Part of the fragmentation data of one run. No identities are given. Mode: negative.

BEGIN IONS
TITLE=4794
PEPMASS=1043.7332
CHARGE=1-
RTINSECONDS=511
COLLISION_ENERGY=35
105.0683 33
112.9849 100
122.1321 36
195.9332 55
248.8217 58
258.1831 53
261.8000 53
350.6627 48
387.0317 50
400.0026 50
402.7352 53
593.6266 57
711.3400 53
END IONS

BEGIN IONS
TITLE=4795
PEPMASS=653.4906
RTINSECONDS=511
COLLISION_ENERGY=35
285.1861 83
394.1446 100
468.5385 90
649.4385 80
END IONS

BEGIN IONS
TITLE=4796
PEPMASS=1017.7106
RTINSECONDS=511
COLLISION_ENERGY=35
107.1472 13
109.9361 12
112.9849 100
133.8999 15
202.2024 22
281.2473 51
345.9783 23
496.1227 20
511.1714 23
853.2536 26
END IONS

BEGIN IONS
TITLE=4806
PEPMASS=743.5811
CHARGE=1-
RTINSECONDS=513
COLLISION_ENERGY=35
93.0740 15
131.1145 23
190.8625 27
196.8742 28
211.9856 26
239.9731 32
397.0298 31
437.6647 31
492.4127 33
536.8573 35
582.8193 32
635.4747 32
697.3792 100
END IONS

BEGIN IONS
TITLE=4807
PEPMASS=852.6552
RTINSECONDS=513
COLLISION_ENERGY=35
109.8858 8
127.0068 8
221.9175 9
255.2313 13
293.3218 11
447.7372 12
644.5952 19
674.3605 14
678.1026 12
806.6484 100
END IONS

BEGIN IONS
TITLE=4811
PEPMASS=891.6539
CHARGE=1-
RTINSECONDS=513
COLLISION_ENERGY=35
103.0890 36
144.9717 47
150.0214 42
160.1149 55
203.9050 48
227.9538 53
255.2312 65
275.8807 56
281.0090 54
281.2480 100
334.6786 67
642.8763 60
686.8287 73
708.8137 74
783.4584 66
831.6613 70
871.9802 69
END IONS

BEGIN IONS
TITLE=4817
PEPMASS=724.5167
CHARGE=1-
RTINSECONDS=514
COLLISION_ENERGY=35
92.1132 5
100.9337 100
115.9208 44
158.9758 82
198.8138 5
304.1174 5
354.7627 5
563.7767 6
END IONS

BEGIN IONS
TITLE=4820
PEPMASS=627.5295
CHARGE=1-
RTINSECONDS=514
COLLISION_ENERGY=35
105.0363 79
172.2230 92
216.0583 84
295.6803 81
433.9328 90
515.0261 100
624.2490 82
END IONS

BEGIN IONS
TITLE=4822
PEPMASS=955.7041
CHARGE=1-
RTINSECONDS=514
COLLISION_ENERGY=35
96.9501 43
109.9768 39
195.8332 53
281.2463 77
298.3179 62
316.9170 66
603.2460 70
821.5803 81
833.8488 77
911.6544 100
END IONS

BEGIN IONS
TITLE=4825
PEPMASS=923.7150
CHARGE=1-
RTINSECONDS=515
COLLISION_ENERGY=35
101.8922 23
112.9070 23
135.8911 30
142.9209 32
194.1289 37
224.9210 36
255.2317 100
270.9193 37
281.2475 63
405.8519 48
478.2796 45
795.6411 45
END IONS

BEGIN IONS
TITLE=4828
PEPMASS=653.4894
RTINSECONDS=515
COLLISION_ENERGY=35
108.0299 93
134.1284 89
178.8704 83
197.9414 86
319.1706 85
357.2624 92
383.0893 84
449.1900 100
END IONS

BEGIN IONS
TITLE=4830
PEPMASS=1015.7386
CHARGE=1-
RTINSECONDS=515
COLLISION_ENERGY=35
112.9849 100
136.9078 17
255.2320 24
281.2463 58
309.2809 31
323.2653 22
388.2459 24
447.9988 26
482.4760 26
495.9926 23
594.9512 28
741.3430 31
968.4522 27
END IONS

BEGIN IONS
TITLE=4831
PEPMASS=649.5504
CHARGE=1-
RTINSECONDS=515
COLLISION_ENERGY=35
84.0085 100
123.9333 28
151.8362 36
192.8471 29
221.9896 34
243.8995 31
385.1060 35
412.7699 33
END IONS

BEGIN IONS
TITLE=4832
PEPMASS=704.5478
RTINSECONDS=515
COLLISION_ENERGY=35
81.9088 24
109.9220 26
139.0071 100
192.8573 25
269.0789 26
333.6973 27
359.9919 32
411.2748 29
547.1582 27
END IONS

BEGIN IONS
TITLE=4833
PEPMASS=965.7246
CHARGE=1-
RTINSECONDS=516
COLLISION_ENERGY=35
112.9849 13
155.1072 22
171.1014 11
209.1171 22
253.2158 66
255.2315 68
279.2317 24
281.2469 100
291.1941 14
302.6867 8
327.2158 10
408.7945 8
455.7524 8
480.0369 8
569.3203 10
687.5455 9
901.7039 8
942.9496 8
END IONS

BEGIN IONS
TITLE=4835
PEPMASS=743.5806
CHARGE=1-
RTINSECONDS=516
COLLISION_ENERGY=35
89.0237 8
145.0939 14
226.2690 18
246.0397 17
291.1601 19
309.7688 24
357.7910 23
697.3819 100
END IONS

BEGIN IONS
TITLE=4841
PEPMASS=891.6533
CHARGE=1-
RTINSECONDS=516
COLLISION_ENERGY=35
96.0688 15
104.8671 15
110.1029 16
112.9844 17
119.9798 23
213.9391 22
255.2319 44
270.2885 23
281.2471 100
351.3585 25
358.9442 27
451.2161 30
590.4012 26
707.6091 27
831.6522 26
845.6667 33
END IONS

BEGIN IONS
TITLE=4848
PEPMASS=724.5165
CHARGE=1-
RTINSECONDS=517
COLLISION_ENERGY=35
94.0525 28
100.9338 100
112.1130 24
115.9205 47
158.9758 78
379.3502 29
380.9600 26
526.6030 28
552.6105 28
END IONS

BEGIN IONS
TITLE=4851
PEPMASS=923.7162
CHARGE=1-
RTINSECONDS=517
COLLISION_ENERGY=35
94.9722 23
115.8622 31
149.0124 37
208.8324 42
221.8681 40
230.2441 45
253.2158 87
255.2314 100
281.2472 63
431.1361 45
439.1193 57
484.3396 51
779.0723 56
END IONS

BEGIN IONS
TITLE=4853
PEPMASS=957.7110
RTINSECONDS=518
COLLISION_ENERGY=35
101.9934 33
125.0368 47
249.8725 60
253.9703 57
255.2318 99
319.3418 58
326.6821 57
393.0237 57
436.1403 77
778.8815 70
911.6404 100
END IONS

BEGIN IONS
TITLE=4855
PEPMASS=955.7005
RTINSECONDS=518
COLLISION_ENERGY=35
104.0293 6
153.1181 7
164.8310 9
175.8119 7
233.8379 9
253.2161 15
255.2314 12
281.2465 11
361.7720 8
434.6555 11
508.5200 9
777.5384 45
819.5829 21
819.8973 12
909.6456 100
END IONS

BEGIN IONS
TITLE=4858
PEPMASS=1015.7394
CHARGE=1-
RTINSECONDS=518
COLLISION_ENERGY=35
99.1269 10
112.9849 100
116.8630 12
197.0864 18
249.9993 16
255.2320 24
281.2469 43
597.2823 20
597.6032 22
759.1354 18
818.5922 21
END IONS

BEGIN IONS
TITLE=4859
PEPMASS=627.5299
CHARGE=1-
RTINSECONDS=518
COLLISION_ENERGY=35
108.0362 94
115.9642 90
175.9591 89
193.0776 100
335.3174 94
386.7059 83
402.8297 100
END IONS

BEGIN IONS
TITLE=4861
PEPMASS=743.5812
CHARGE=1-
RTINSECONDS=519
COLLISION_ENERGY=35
93.0492 12
115.9188 15
116.1543 18
118.9387 16
153.0266 21
181.9767 24
199.9734 22
229.8930 24
247.2095 26
248.7667 27
332.9612 25
359.2168 25
481.2490 22
565.2856 29
697.3804 100
708.6497 24
END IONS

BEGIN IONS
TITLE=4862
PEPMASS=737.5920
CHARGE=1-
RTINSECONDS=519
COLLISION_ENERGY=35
97.0652 81
97.0922 11
99.9356 11
111.0043 14
128.9842 15
161.2120 17
243.7601 18
255.2311 54
283.2627 51
288.0350 20
321.6950 22
487.5288 24
499.3603 34
520.7618 22
554.5780 21
737.5922 100
END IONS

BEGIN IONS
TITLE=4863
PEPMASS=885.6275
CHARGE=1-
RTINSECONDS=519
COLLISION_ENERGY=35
92.8846 19
112.9326 23
112.9849 100
113.1217 23
115.8823 20
121.0209 27
270.7329 39
522.4110 37
538.2568 39
549.1266 37
757.6205 73
END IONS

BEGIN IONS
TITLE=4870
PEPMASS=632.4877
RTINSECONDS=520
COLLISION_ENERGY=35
110.9546 5
159.8465 5
160.1163 5
324.7807 6
356.2791 100
527.7794 6
586.3017 6
END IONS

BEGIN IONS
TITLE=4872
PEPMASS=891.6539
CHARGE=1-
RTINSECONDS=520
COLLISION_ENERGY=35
104.1171 11
144.8627 15
207.1021 21
281.2469 100
445.3674 21
827.6416 51
END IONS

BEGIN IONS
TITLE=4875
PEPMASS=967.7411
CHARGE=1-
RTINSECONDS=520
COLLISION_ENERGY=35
103.9528 6
110.9055 6
133.8350 6
138.1147 7
140.9985 6
159.0973 7
164.9662 7
187.9479 9
255.2315 100
281.2465 26
286.2251 8
295.2261 73
297.2420 28
311.2212 10
426.2765 10
506.8719 10
715.0833 10
END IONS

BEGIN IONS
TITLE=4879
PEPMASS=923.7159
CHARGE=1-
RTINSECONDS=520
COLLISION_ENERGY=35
99.8619 24
104.1058 24
132.9547 35
206.9290 39
227.2024 44
253.2157 66
255.2318 91
267.7027 40
281.2463 100
END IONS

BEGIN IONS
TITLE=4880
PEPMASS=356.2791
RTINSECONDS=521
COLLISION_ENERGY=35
73.8770 24
127.1564 21
148.0310 21
160.0399 24
278.6985 23
301.2115 22
301.2311 25
356.2796 100
END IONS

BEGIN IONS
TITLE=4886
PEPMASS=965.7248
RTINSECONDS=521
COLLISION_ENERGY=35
137.0962 13
155.1068 14
175.0730 12
209.1172 25
216.2476 11
253.2160 55
255.2314 93
273.9620 12
279.2310 53
281.2470 100
282.2495 30
309.2066 15
311.0878 14
397.4611 15
492.4126 14
511.5564 15
801.6124 15
901.7011 32
END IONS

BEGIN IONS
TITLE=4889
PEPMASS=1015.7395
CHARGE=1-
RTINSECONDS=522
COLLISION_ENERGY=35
112.9849 100
113.9995 10
119.0398 11
196.7754 12
250.2436 13
254.2132 13
281.2457 23
287.7121 14
311.1588 14
323.0992 13
355.7835 14
384.2073 15
563.4388 15
698.5886 16
721.4536 18
725.1581 16
971.7145 17
END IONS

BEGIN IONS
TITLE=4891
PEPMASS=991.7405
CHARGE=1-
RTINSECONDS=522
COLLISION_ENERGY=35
112.8877 5
112.9848 18
171.1144 6
246.2754 6
255.2310 8
279.2311 39
281.2472 100
282.2504 10
283.2626 22
291.1943 12
293.2110 16
309.2064 9
455.6730 7
491.3702 7
682.5516 8
707.0211 7
909.7008 11
END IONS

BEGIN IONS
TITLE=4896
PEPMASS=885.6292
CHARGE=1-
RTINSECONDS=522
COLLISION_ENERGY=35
112.9850 100
119.9106 28
127.8327 29
129.0835 31
149.0661 31
203.7772 42
279.8600 51
429.4832 47
560.6544 54
672.1796 48
751.4134 51
757.6198 66
END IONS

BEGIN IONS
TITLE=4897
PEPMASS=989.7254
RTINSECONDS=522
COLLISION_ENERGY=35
103.1346 4
112.9850 6
137.0602 5
151.0746 5
176.0736 5
255.2316 8
275.1977 6
279.2313 20
281.2469 100
282.2506 8
327.9609 6
349.1245 6
516.4255 6
806.0035 7
853.6548 11
867.6613 13
907.6993 14
925.7072 18
END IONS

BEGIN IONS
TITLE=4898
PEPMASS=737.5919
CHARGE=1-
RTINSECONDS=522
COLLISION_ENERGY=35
94.9480 23
97.0436 28
97.0652 95
135.1068 38
137.9677 40
171.2191 50
179.9522 48
182.8197 41
184.2343 41
187.7729 45
194.8382 49
235.2689 59
371.6800 50
434.9252 47
467.8353 62
575.4930 52
737.5880 100
END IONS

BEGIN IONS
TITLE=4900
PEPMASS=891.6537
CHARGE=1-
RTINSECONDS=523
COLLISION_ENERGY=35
201.1474 15
220.0638 15
230.8324 16
255.2313 32
281.2469 100
285.1495 14
819.5549 18
827.6383 49
END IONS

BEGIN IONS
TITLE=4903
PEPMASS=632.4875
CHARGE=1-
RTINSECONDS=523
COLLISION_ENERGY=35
87.0990 15
126.8500 11
166.1064 12
209.9162 14
249.2964 12
316.2151 12
356.2791 100
377.8810 12
398.0836 13
463.3457 15
END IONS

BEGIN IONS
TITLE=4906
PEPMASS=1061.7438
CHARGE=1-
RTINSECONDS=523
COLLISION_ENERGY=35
112.9849 100
117.9100 22
151.0200 27
156.8394 28
226.2014 30
462.3513 34
527.5378 32
943.5389 35
END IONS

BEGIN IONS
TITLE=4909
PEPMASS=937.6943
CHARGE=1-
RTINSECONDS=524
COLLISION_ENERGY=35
104.0856 7
180.9958 11
227.1999 25
231.1665 12
253.2159 47
255.2314 68
281.2472 35
457.4821 14
625.3875 13
802.8529 15
873.6733 28
891.6207 100
END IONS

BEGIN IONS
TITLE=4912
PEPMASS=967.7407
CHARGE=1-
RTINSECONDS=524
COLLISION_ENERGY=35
100.9621 9
125.1556 11
137.9639 10
138.1365 11
190.7721 14
219.8103 14
255.2316 100
256.2349 35
281.2475 34
295.2078 15
295.2258 51
296.2302 14
297.2406 17
297.3266 14
635.7427 19
645.1646 16
END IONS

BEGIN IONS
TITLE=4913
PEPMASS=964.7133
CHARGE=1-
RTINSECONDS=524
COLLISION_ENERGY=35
176.7925 13
180.2080 13
185.1458 13
253.2162 56
255.2316 79
256.2351 36
279.2319 16
281.2469 100
282.2512 28
287.1658 16
347.6841 16
380.2463 16
452.8058 16
800.6039 17
882.6877 21
900.6998 44
944.0822 14
END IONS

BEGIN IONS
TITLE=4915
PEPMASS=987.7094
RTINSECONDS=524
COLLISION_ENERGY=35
111.9518 5
151.0752 8
171.1017 10
172.9889 6
216.1113 6
219.1008 7
221.0034 7
237.1491 9
243.7271 7
253.2171 9
279.2315 47
281.2469 100
313.9960 7
865.6556 25
923.6931 31
941.7786 29
END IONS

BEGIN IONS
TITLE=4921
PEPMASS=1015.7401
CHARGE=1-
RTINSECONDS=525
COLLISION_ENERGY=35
108.8995 10
112.9849 100
124.1587 11
144.8426 13
180.1557 16
182.7838 14
209.8541 18
228.9764 18
281.2468 42
306.9011 22
354.2938 17
525.1535 22
636.2862 19
718.6495 19
949.9357 19
END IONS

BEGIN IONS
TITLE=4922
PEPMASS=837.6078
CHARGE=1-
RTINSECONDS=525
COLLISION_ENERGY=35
105.8787 58
109.1195 48
129.0639 59
137.8462 72
255.2315 96
265.7392 73
361.3460 100
537.1923 86
638.2016 89
757.7899 91
END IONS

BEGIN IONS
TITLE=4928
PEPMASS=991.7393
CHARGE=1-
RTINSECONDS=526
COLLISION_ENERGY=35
155.1067 16
214.2327 8
217.2195 7
236.7485 6
255.2318 14
264.9786 6
279.2313 34
281.2470 100
282.2504 21
344.0103 7
388.1596 8
407.1901 8
417.2355 7
460.3890 8
535.7389 9
695.9395 7
909.7006 9
927.7212 14
END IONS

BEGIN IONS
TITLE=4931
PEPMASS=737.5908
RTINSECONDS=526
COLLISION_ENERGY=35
93.0217 52
110.0762 58
115.8584 61
117.9269 71
119.0361 61
136.1122 70
144.0664 78
152.8851 73
156.0408 83
185.2161 71
227.9484 89
266.0727 87
283.2611 85
327.8468 100
732.2337 91
END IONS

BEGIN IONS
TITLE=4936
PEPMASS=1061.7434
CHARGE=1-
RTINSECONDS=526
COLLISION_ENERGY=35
112.9850 100
135.0698 26
149.9098 28
158.9747 35
168.8879 29
221.2781 35
237.7319 34
281.2465 44
312.7095 32
383.9808 32
410.1018 37
461.4491 39
502.8609 35
517.4772 35
528.4301 37
665.3194 39
876.0720 38
941.7925 43
END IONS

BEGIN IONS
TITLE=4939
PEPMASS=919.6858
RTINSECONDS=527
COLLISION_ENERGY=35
108.8464 2
114.9816 2
142.1808 3
158.9100 3
165.0913 3
255.2314 19
281.2471 9
305.1751 5
401.9843 4
454.9724 4
607.6988 4
609.5093 5
617.4393 5
701.2000 5
741.6047 100
748.1163 4
855.6686 14
873.6984 37
END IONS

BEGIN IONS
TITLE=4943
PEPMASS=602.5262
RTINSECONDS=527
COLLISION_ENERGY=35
77.9587 92
153.0009 98
162.0237 91
208.9613 95
258.8190 95
310.0341 100
312.9111 98
END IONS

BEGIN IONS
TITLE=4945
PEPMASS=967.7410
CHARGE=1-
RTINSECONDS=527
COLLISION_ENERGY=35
107.1148 8
149.1098 9
185.7764 12
208.2165 11
255.2314 100
256.2336 14
281.2469 71
295.2256 37
297.2416 35
364.0797 12
401.4540 13
608.1854 15
END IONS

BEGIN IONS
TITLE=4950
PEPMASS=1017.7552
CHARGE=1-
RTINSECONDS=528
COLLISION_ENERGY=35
110.0969 8
111.0424 6
112.9849 29
177.1952 9
177.9637 10
242.2289 9
255.2309 22
261.0578 9
261.2190 9
266.1167 10
281.2474 23
371.2566 10
971.7179 100
END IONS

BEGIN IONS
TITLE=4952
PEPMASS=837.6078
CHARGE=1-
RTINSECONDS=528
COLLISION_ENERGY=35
89.9615 15
116.1345 23
151.1964 33
197.1172 52
197.9137 32
215.1277 51
255.2312 100
256.2348 43
281.2474 95
286.1532 33
360.9966 32
482.2339 39
793.6462 89
END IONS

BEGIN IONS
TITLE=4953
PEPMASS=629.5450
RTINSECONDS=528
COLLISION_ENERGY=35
90.9844 81
109.9128 78
115.0750 84
245.0708 100
514.2507 94
END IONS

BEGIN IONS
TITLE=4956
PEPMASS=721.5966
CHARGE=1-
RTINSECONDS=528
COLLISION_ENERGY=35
97.0659 34
141.1648 8
148.0266 8
197.9538 9
260.7680 8
276.9908 8
281.2494 10
321.7982 8
348.8430 10
399.1864 9
435.3919 8
439.0009 9
453.0009 8
457.3554 34
675.5616 14
721.6016 100
END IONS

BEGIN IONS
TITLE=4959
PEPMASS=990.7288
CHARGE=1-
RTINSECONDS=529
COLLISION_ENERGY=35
252.8134 7
255.2309 8
279.2317 23
280.2347 16
281.2472 100
282.2503 40
644.4519 10
826.6232 14
836.5140 9
926.7144 25
END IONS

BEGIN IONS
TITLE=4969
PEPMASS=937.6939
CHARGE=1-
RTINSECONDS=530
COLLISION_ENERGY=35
171.1017 15
179.1063 14
199.0971 11
225.1102 15
227.2004 26
253.2159 90
255.2314 100
269.7195 13
281.2473 63
482.0826 14
511.5071 14
557.8728 14
660.3268 16
728.3350 14
745.5991 17
773.5911 23
891.6207 86
917.4988 14
END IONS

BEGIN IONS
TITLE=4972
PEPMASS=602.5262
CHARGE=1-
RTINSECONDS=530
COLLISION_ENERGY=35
129.8624 93
186.1603 94
248.9630 100
317.3776 100
END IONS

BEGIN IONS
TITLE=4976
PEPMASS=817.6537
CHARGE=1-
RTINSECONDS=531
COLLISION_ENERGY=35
96.0778 2
116.1402 2
129.1260 2
129.8643 2
153.1275 25
197.1171 36
212.2457 3
215.1275 68
222.1919 3
271.1535 12
281.2469 100
289.1638 6
461.3963 3
527.7726 3
553.4082 94
705.0157 3
757.6188 9
817.6511 52
END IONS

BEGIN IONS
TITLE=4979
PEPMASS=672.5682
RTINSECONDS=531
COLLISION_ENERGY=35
79.8909 78
85.1107 87
93.8776 82
114.0362 82
298.2329 90
442.4380 80
493.8508 100
494.3079 95
513.6832 85
572.3108 87
END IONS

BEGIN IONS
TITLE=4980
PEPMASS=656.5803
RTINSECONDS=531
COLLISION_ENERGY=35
90.9305 34
158.1889 34
249.1124 38
253.8187 34
254.8659 44
341.1955 38
591.1341 34
592.1040 44
610.5760 100
END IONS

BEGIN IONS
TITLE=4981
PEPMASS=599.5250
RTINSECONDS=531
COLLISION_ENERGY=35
80.0829 14
93.9373 14
99.1205 16
99.1298 16
153.9741 16
440.4950 16
463.2721 100
553.2747 16
553.3228 50
END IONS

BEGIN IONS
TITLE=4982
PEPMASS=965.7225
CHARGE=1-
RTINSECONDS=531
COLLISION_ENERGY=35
127.1215 10
128.1419 10
171.1014 16
190.1005 14
253.2160 41
255.2315 100
274.8406 12
279.2312 16
281.2471 87
282.2497 23
560.5128 17
694.6910 17
713.0127 14
END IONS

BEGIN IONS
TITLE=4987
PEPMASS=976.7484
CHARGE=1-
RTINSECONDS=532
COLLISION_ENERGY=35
127.1509 8
151.0722 8
255.2312 27
281.2469 37
341.9815 9
348.3163 10
363.1193 10
575.5304 11
765.9281 11
930.7004 100
END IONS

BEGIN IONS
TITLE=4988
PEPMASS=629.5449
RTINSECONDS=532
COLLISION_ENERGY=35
77.1235 11
94.7092 13
145.5541 13
147.2899 13
147.3001 19
147.3101 44
147.3201 26
147.3298 19
147.3393 12
173.4062 100
195.8604 14
199.3240 12
251.8862 12
429.9133 13
430.5572 14
END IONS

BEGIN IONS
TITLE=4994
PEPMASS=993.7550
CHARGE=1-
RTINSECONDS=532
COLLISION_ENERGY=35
119.9517 6
128.9156 6
137.8895 6
255.2314 23
279.2308 11
281.2469 100
282.7468 9
283.2625 37
293.2121 19
295.2268 22
297.2424 15
351.9097 9
359.9679 9
448.8316 8
735.9846 8
783.3853 9
825.7391 9
947.7089 31
END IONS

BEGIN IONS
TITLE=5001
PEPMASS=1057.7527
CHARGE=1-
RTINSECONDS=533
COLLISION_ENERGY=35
112.9850 55
126.9639 14
147.0997 14
281.2475 17
294.6865 18
313.0457 18
382.7664 20
623.0797 21
732.1689 19
741.0316 26
774.1571 21
788.0984 23
806.4482 20
864.7407 22
944.7002 100
966.6826 26
END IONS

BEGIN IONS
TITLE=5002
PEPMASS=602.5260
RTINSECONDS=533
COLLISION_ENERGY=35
178.1689 84
208.9921 90
274.7453 88
332.9947 82
357.0195 90
548.8059 100
572.7953 93
END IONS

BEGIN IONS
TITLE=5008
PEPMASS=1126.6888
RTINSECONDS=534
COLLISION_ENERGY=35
117.0786 66
140.8699 70
161.9748 60
222.0303 91
267.3259 78
267.7466 80
354.2941 100
425.5014 86
638.5565 99
END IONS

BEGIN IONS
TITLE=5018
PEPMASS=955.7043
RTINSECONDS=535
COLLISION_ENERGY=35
110.8529 6
114.9472 6
118.8843 7
119.0372 5
129.1061 7
150.0466 8
160.8308 7
255.2316 11
376.1801 10
377.7353 9
455.9286 10
498.8203 9
777.5425 49
819.5828 23
891.6260 14
909.6471 100
END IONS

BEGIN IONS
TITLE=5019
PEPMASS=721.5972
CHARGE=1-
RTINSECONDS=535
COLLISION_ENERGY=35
113.8906 36
125.0970 69
165.8856 43
181.9767 42
216.2699 42
365.8480 40
374.4498 38
412.6782 42
441.6578 52
660.1031 40
675.5655 54
721.6007 100
END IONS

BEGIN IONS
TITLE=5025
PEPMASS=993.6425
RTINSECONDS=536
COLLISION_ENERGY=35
112.9849 87
114.8743 10
119.0503 8
170.9870 12
180.9717 23
200.8467 12
234.1802 12
255.2316 17
261.8132 13
281.2470 100
282.2507 16
283.2629 47
295.2267 23
327.2161 22
371.7604 11
575.1057 17
797.6506 74
947.7156 19
END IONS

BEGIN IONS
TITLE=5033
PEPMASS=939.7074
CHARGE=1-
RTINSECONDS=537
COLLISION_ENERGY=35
127.1132 15
136.0043 15
157.0210 16
253.2162 28
254.2178 18
255.2315 65
281.2458 33
315.0388 21
327.2166 36
354.1923 24
428.4949 22
436.4565 22
582.2394 22
893.6198 100
939.6953 26
END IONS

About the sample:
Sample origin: Homo sapiens
MS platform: Obitrap ID-X Tribrid
Material: tibial bone
Time: 2-10 days (fresh, pre-placement)
Method: HILIC, negative ESI, metabolomics
Decomposition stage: Fresh
Clinical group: deceased body donor
Data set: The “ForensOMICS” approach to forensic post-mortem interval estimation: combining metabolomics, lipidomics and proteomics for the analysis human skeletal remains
